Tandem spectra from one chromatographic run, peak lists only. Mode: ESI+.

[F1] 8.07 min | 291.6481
> 79.054 33
> 86.100 23
> 131.000 22
> 162.950 22
> 177.960 18
> 179.075 18
> 184.074 48
> 204.893 21
> 240.106 100
> 286.011 27

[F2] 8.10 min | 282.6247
> 136.933 39
> 154.941 19
> 165.090 16
> 190.965 12
> 192.958 16
> 210.970 20
> 221.158 15
> 228.974 11
> 243.137 100
> 244.140 9

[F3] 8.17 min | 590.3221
> 104.108 42
> 105.113 4
> 146.983 6
> 184.071 5
> 530.740 4
> 531.250 41
> 532.247 12
> 587.309 24
> 587.815 20
> 590.321 100

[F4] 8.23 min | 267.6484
> 86.098 17
> 104.107 16
> 118.922 11
> 162.945 19
> 181.028 17
> 184.076 100
> 198.973 15
> 209.150 11
> 240.100 82
> 241.103 20

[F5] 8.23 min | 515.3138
> 86.099 24
> 104.109 16
> 125.002 5
> 146.983 38
> 184.073 15
> 240.101 16
> 313.275 41
> 314.276 5
> 459.249 28
> 515.313 100

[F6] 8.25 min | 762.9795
> 86.098 22
> 104.108 31
> 146.982 20
> 184.075 100
> 313.278 21
> 314.277 18
> 518.320 31
> 759.569 15
> 760.574 16
> 762.986 62

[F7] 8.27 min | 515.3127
> 104.107 43
> 124.999 22
> 146.983 79
> 184.074 100
> 212.055 21
> 313.279 69
> 314.282 24
> 459.245 50
> 512.363 31
> 515.316 43

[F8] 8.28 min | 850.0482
> 245.940 8
> 260.962 5
> 299.924 5
> 367.211 5
> 408.208 5
> 523.960 6
> 675.978 9
> 808.001 100
> 809.016 28
> 850.042 18

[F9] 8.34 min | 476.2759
> 181.925 16
> 192.895 12
> 195.006 13
> 277.990 17
> 313.276 24
> 367.676 17
> 415.214 16
> 433.232 30
> 434.243 28
> 476.271 100

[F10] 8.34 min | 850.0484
> 220.963 8
> 259.940 11
> 297.931 10
> 303.063 8
> 305.919 8
> 404.847 9
> 431.953 9
> 454.281 9
> 808.004 100
> 809.000 20

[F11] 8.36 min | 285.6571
> 104.108 33
> 112.992 60
> 125.002 23
> 136.930 23
> 149.017 15
> 162.949 17
> 180.960 19
> 184.074 100
> 192.958 15
> 198.969 31

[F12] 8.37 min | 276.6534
> 104.110 71
> 124.999 51
> 155.187 52
> 163.090 48
> 184.076 64
> 196.927 54
> 214.940 47
> 237.994 100
> 256.006 75
> 275.020 45

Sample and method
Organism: Mus musculus
Mass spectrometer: maXis 4G
Sample: extract: methanol; setting: germ-free; dose: 10x dilution; material: peripheral blood plasma
Title: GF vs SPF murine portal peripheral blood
